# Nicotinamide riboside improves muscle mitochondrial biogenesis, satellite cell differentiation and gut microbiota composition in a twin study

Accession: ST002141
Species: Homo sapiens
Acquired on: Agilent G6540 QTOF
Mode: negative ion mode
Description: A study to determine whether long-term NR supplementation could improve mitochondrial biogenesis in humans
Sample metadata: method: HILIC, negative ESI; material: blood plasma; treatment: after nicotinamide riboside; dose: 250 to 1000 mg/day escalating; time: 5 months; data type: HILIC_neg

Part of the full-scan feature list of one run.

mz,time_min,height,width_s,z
468.996,3.73,8.3e2,5,-
306.995,3.73,8.3e2,22,-
672.998,3.73,8.1e2,19,-
769.004,3.73,7.9e2,33,-
366.993,3.73,7.7e2,6,-
600.996,3.74,1.2e3,13,-
382.995,3.74,1.1e3,10,-
508.994,3.74,8.7e2,14,-
712.994,3.74,8.5e2,12,-
412.996,3.74,8.5e2,6,-
663.010,3.74,7.7e2,9,-
612.996,3.75,1.1e3,24,-
296.997,3.75,1.1e3,25,-
364.990,3.75,9.6e2,3,-
551.000,3.75,9.6e2,9,-
741.002,3.75,8.4e2,23,-
226.995,3.76,9.9e2,29,-
619.002,3.76,9.7e2,35,-
431.003,3.76,9.6e2,5,-
578.991,3.76,8.9e2,8,-
388.988,3.76,8.0e2,4,-
334.993,3.77,1.1e3,23,-
563.005,3.77,8.8e2,17,-
589.002,3.77,8.6e2,6,-
733.003,3.77,8.2e2,12,-
170.945,3.77,7.9e2,24,-
652.989,3.77,7.8e2,8,-
524.996,3.78,1.1e3,46,-
383.000,3.78,1.0e3,9,-
380.989,3.78,1.0e3,12,-
670.991,3.78,9.9e2,9,-
435.000,3.78,8.9e2,4,-
464.995,3.78,8.8e2,13,-
259.002,3.78,8.7e2,6,-
228.991,3.79,1.2e3,20,-
446.993,3.79,1.0e3,9,-
432.993,3.79,1.0e3,18,-
398.996,3.79,9.7e2,13,-
631.003,3.79,8.5e2,18,-
532.993,3.79,7.8e2,11,-
452.999,3.80,1.0e3,9,-
560.998,3.80,1.0e3,31,-
342.989,3.80,9.8e2,10,-
554.994,3.80,9.7e2,9,-
538.994,3.80,9.7e2,17,-
644.996,3.80,9.0e2,9,-
268.989,3.81,1.1e3,9,-
504.999,3.81,9.9e2,26,-
571.002,3.81,9.5e2,8,-
800.998,3.81,8.6e2,9,-
681.005,3.81,8.5e2,15,-
502.996,3.82,1.1e3,28,-
556.997,3.82,8.2e2,7,-
428.999,3.82,8.1e2,6,-
723.001,3.82,7.7e2,35,-
386.991,3.83,1.2e3,29,-
634.998,3.83,1.0e3,21,-
518.994,3.83,9.4e2,14,-
544.999,3.83,9.3e2,9,-
417.002,3.83,8.6e2,4,-
557.009,3.83,8.1e2,5,-
711.002,3.84,1.1e3,14,-
506.992,3.84,1.1e3,11,-
671.004,3.84,1.0e3,29,-
386.995,3.84,1.0e3,15,-
547.000,3.84,8.6e2,32,-
542.989,3.84,8.6e2,4,-
330.996,3.84,8.4e2,5,-
815.004,3.84,7.9e2,26,-
677.003,3.85,9.9e2,39,-
707.003,3.85,9.6e2,34,-
424.997,3.85,8.9e2,3,-
364.987,3.85,8.9e2,6,-
625.001,3.85,8.9e2,28,-
304.989,3.85,8.4e2,6,-
685.000,3.85,8.3e2,37,-
456.996,3.85,8.2e2,3,-
787.007,3.85,8.0e2,9,-
354.990,3.86,1.1e3,5,-
675.001,3.86,1.0e3,49,-
567.001,3.86,1.0e3,42,-
258.999,3.86,9.0e2,14,-
392.994,3.86,8.6e2,6,-
528.993,3.86,8.2e2,6,-
594.998,3.87,1.1e3,34,-
505.004,3.87,1.0e3,6,-
550.993,3.87,9.4e2,8,-
230.988,3.87,9.1e2,10,-
530.998,3.87,8.8e2,4,-
633.002,3.87,8.7e2,24,-
602.993,3.87,8.5e2,8,-
493.002,3.87,7.9e2,7,-
520.995,3.87,7.9e2,9,-
438.994,3.88,1.0e3,6,-
555.003,3.88,9.8e2,9,-
442.997,3.88,9.2e2,5,-
552.996,3.88,8.9e2,30,-
823.005,3.88,8.4e2,43,-
592.997,3.88,7.9e2,4,-
274.994,3.89,1.0e3,28,-
575.000,3.90,9.6e2,35,-
596.996,3.90,8.6e2,18,-
476.984,3.90,8.1e2,3,-
470.993,3.91,1.2e3,16,-
404.999,3.91,9.6e2,6,-
340.999,3.91,9.3e2,10,-
579.002,3.91,9.0e2,17,-
474.988,3.91,8.9e2,4,-
549.002,3.91,8.6e2,9,1
825.015,3.91,7.7e2,14,-
406.995,3.92,1.1e3,28,-
434.994,3.92,1.1e3,42,-
180.990,3.92,9.7e2,9,-
410.995,3.92,9.6e2,15,-
444.986,3.92,9.5e2,19,-
557.002,3.92,8.5e2,9,-
654.999,3.92,8.3e2,65,-
582.998,3.93,1.1e3,57,-
452.998,3.93,1.1e3,12,-
513.003,3.93,1.1e3,12,-
424.987,3.93,9.1e2,8,-
627.001,3.93,8.8e2,32,-
570.992,3.93,8.7e2,8,-
897.006,3.93,8.1e2,18,-
589.002,3.93,8.0e2,11,-
400.995,3.94,1.2e3,29,-
186.104,3.94,1.0e3,37,-
498.998,3.94,9.2e2,19,-
544.987,3.94,9.1e2,4,-
734.998,3.94,8.0e2,6,-
805.009,3.94,7.9e2,11,-
366.997,3.94,7.9e2,14,-
374.994,3.95,1.1e3,7,-
382.997,3.95,9.8e2,35,-
378.991,3.95,9.5e2,5,-
433.002,3.95,9.1e2,5,-
352.989,3.95,8.5e2,6,-
527.001,3.95,8.2e2,6,-
881.005,3.95,7.8e2,14,-
610.998,3.95,7.7e2,9,-
455.000,3.96,1.2e3,20,-
316.991,3.96,8.7e2,6,-
542.996,3.97,8.8e2,7,-
750.987,3.97,7.8e2,4,-
430.995,3.98,1.1e3,16,-
526.991,3.98,9.8e2,4,-
713.006,3.98,8.6e2,11,-
342.987,3.99,1.1e3,12,-
652.997,3.99,8.8e2,15,-
773.007,3.99,7.9e2,34,-
336.991,4.00,1.0e3,18,-
501.000,4.00,9.9e2,4,-
749.004,4.00,8.2e2,28,-
354.991,4.00,7.8e2,5,-
283.001,4.00,7.7e2,12,-
622.996,4.01,1.0e3,27,-
702.999,4.01,9.0e2,41,-
603.002,4.01,8.6e2,14,-
490.994,4.02,1.2e3,23,-
536.998,4.02,1.2e3,24,-
590.997,4.02,1.1e3,42,-
368.993,4.02,1.0e3,7,-
388.997,4.02,9.9e2,5,-
647.000,4.02,9.7e2,41,-
620.998,4.02,9.4e2,74,-
520.999,4.02,9.2e2,15,-
694.997,4.02,8.4e2,12,-
560.998,4.02,8.1e2,43,-
291.005,4.02,7.9e2,12,-
835.011,4.02,7.9e2,14,-
412.995,4.02,7.8e2,19,-
478.996,4.03,1.1e3,22,-
394.989,4.03,1.1e3,20,-
460.999,4.03,9.5e2,24,-
887.016,4.03,9.3e2,16,-
280.985,4.03,9.1e2,11,-
659.000,4.03,9.0e2,40,-
618.998,4.03,8.3e2,10,-
865.008,4.03,8.2e2,7,-
789.000,4.03,8.0e2,28,-
739.003,4.03,7.8e2,17,-
362.988,4.04,1.2e3,6,-
512.996,4.04,1.1e3,13,-
629.002,4.04,9.6e2,47,-
444.989,4.04,9.0e2,9,-
712.992,4.04,8.8e2,6,-
576.992,4.04,8.7e2,12,-
274.991,4.04,8.6e2,9,-
793.011,4.04,8.6e2,28,-
544.995,4.04,8.6e2,6,-
306.999,4.04,8.3e2,6,-
819.006,4.04,8.2e2,50,-
487.000,4.04,8.2e2,6,-
889.012,4.04,8.0e2,17,-
360.992,4.04,7.9e2,18,-
651.004,4.05,1.0e3,18,-
332.999,4.05,9.8e2,23,-
470.997,4.05,9.4e2,15,-
637.002,4.05,9.3e2,41,-
529.002,4.05,9.2e2,6,-
164.072,4.05,8.9e2,5,-
404.991,4.05,8.7e2,8,-
410.989,4.05,8.6e2,6,-
259.001,4.05,8.5e2,8,-
492.992,4.05,8.4e2,11,-
751.000,4.05,8.3e2,8,-
584.997,4.06,1.2e3,29,-
500.993,4.06,1.1e3,29,-
392.983,4.06,9.7e2,6,-
514.998,4.06,9.4e2,32,-
791.006,4.06,9.3e2,12,-
424.996,4.06,8.9e2,7,-
494.993,4.06,8.3e2,10,-
775.004,4.06,8.2e2,54,-
811.011,4.06,8.0e2,12,-
705.006,4.06,8.0e2,7,-
416.995,4.07,1.1e3,25,-
534.999,4.07,1.1e3,34,-
472.998,4.07,1.0e3,14,-
526.997,4.07,1.0e3,26,-
438.994,4.07,9.9e2,22,-
284.999,4.07,9.8e2,7,-
648.997,4.07,9.7e2,16,-
701.001,4.07,8.9e2,32,-
735.004,4.07,8.8e2,12,-
721.007,4.07,8.6e2,9,-
354.999,4.07,8.2e2,10,-
640.999,4.07,8.1e2,28,-
586.998,4.08,9.3e2,25,-
693.002,4.08,9.1e2,42,-
757.007,4.08,8.7e2,30,-
284.993,4.08,8.3e2,4,-
753.003,4.08,7.9e2,21,-
799.002,4.10,7.8e2,31,-
666.998,4.11,9.5e2,42,-
378.999,4.11,9.5e2,18,-
450.988,4.11,9.3e2,4,-
410.996,4.11,8.5e2,17,-
877.017,4.11,8.1e2,10,-
643.001,4.12,9.8e2,20,-
707.000,4.12,9.1e2,11,-
733.004,4.12,8.9e2,39,-
506.998,4.12,8.8e2,16,-
833.008,4.12,8.6e2,33,-
418.993,4.13,1.2e3,51,-
585.003,4.13,1.0e3,8,-
308.996,4.13,9.4e2,7,-
740.999,4.13,8.9e2,15,-
672.995,4.13,8.5e2,5,-
817.005,4.13,8.0e2,34,-
569.000,4.14,1.2e3,37,-
759.009,4.14,1.2e3,6,-
510.998,4.14,1.1e3,51,-
845.004,4.14,9.6e2,22,-
709.007,4.14,8.5e2,9,-
699.009,4.14,8.3e2,17,-
727.003,4.14,7.8e2,42,-
763.004,4.14,7.7e2,21,-
580.997,4.15,1.2e3,28,-
250.995,4.15,1.1e3,20,-
322.994,4.15,1.1e3,13,-
402.995,4.15,1.0e3,12,-
543.004,4.15,1.0e3,5,-
474.996,4.15,9.5e2,11,-
348.996,4.15,9.5e2,13,-
679.003,4.15,9.4e2,33,-
875.012,4.15,8.9e2,10,-
446.995,4.15,8.9e2,17,-
691.001,4.15,8.8e2,20,-
366.994,4.15,8.3e2,3,-
893.009,4.15,8.2e2,29,-
744.996,4.15,7.7e2,12,-
384.994,4.16,1.1e3,53,-
449.000,4.16,1.1e3,18,-
505.000,4.16,1.1e3,18,-
623.002,4.16,1.0e3,14,-
372.998,4.16,1.0e3,6,-
602.995,4.16,1.0e3,17,-
414.997,4.16,9.8e2,16,-
392.992,4.16,9.8e2,12,-
612.995,4.16,9.7e2,23,-
480.996,4.16,9.1e2,13,-
388.998,4.16,9.0e2,6,-
783.005,4.16,8.7e2,35,-
370.997,4.16,8.7e2,14,-
130.087,4.16,8.7e2,3,-
851.005,4.16,8.5e2,34,-
536.989,4.16,8.4e2,6,-
725.001,4.16,8.2e2,22,-
238.994,4.16,7.7e2,4,-
598.998,4.17,1.1e3,15,-
631.005,4.17,1.1e3,12,-
767.016,4.17,1.0e3,9,-
346.993,4.17,9.5e2,13,-
480.989,4.17,9.4e2,13,-
687.001,4.17,9.3e2,57,-
352.990,4.17,9.1e2,7,-
765.003,4.17,8.6e2,49,-
578.999,4.17,8.6e2,20,-
558.996,4.17,8.5e2,25,-
715.003,4.17,8.5e2,42,-
697.006,4.17,8.3e2,13,-
442.992,4.17,8.3e2,9,-
574.998,4.17,8.0e2,13,-
556.996,4.17,8.0e2,13,-
226.996,4.18,1.2e3,17,-
466.996,4.18,1.2e3,54,-
468.994,4.18,1.2e3,17,-
538.995,4.18,1.2e3,14,-
627.003,4.18,1.2e3,6,-
130.992,4.18,1.0e3,20,-
747.000,4.18,9.2e2,26,-
513.004,4.18,8.7e2,10,-
611.001,4.18,8.4e2,6,-
807.004,4.18,7.8e2,16,-
516.996,4.19,1.2e3,15,-
450.994,4.19,1.1e3,24,-
432.997,4.19,1.1e3,15,-
530.999,4.19,1.1e3,23,-
218.990,4.19,1.1e3,10,-
334.992,4.19,1.0e3,28,-
632.998,4.19,9.0e2,7,-
703.006,4.19,8.8e2,4,-
656.998,4.19,8.6e2,22,-
683.002,4.19,8.5e2,9,-
342.991,4.19,8.4e2,7,-
280.984,4.19,8.2e2,5,-
777.006,4.19,8.1e2,24,-
499.002,4.20,1.1e3,20,-
592.997,4.20,9.9e2,20,-
302.991,4.20,9.7e2,19,-
386.993,4.20,9.6e2,28,-
644.996,4.20,9.5e2,7,-
412.995,4.20,9.4e2,21,-
497.001,4.20,9.0e2,6,-
619.003,4.20,8.6e2,18,-
378.994,4.20,7.8e2,12,-
452.996,4.21,1.1e3,32,-
564.997,4.21,1.1e3,22,-
388.991,4.21,1.1e3,5,-
444.991,4.21,1.1e3,12,-
738.998,4.21,9.6e2,18,-
577.001,4.21,9.5e2,13,-
606.997,4.21,8.5e2,43,-
745.007,4.21,8.4e2,9,-
285.000,4.21,8.3e2,6,-
635.003,4.21,8.2e2,17,-
829.004,4.21,8.0e2,47,-
591.001,4.21,7.8e2,8,-
608.999,4.21,7.8e2,10,-
462.998,4.22,1.1e3,29,-
509.000,4.22,1.1e3,8,-
338.996,4.22,1.1e3,13,-
831.009,4.22,9.3e2,14,-
554.996,4.22,8.8e2,6,-
380.993,4.22,8.1e2,12,-
685.001,4.23,1.1e3,15,-
532.997,4.23,1.0e3,22,-
280.986,4.23,9.0e2,23,-
486.995,4.23,8.7e2,19,-
474.992,4.23,8.4e2,7,-
571.002,4.23,8.3e2,19,-
558.994,4.23,8.0e2,10,-
779.002,4.23,7.9e2,15,-
548.998,4.24,1.1e3,37,-
352.991,4.24,9.2e2,3,-
510.993,4.24,8.6e2,5,-
813.005,4.24,8.0e2,33,-
639.004,4.24,7.9e2,6,-
681.004,4.24,7.9e2,24,-
494.987,4.25,9.9e2,11,-
473.002,4.25,8.6e2,9,-
398.998,4.25,8.4e2,4,-
786.997,4.25,8.2e2,8,-
410.990,4.25,7.8e2,9,-
550.995,4.25,7.8e2,24,-
729.005,4.26,9.6e2,26,-
672.998,4.26,8.2e2,14,-
180.989,4.27,9.1e2,32,-
484.992,4.27,8.1e2,6,-
616.993,4.27,7.8e2,6,-
508.990,4.28,1.1e3,10,-
376.989,4.28,1.0e3,6,-
218.989,4.28,9.7e2,20,-
557.005,4.28,9.1e2,6,-
304.989,4.28,8.9e2,6,-
366.998,4.28,8.6e2,12,-
320.995,4.28,8.6e2,9,-
649.001,4.28,8.2e2,10,-
274.995,4.28,7.7e2,23,-
316.985,4.29,1.0e3,11,-
296.994,4.29,1.0e3,15,-
470.990,4.29,9.5e2,10,-
465.000,4.29,9.1e2,30,-
657.002,4.29,9.0e2,18,-
322.993,4.29,8.7e2,22,-
543.003,4.29,8.3e2,9,-
869.005,4.29,8.1e2,20,-
372.991,4.29,8.0e2,9,-
607.001,4.29,8.0e2,10,-
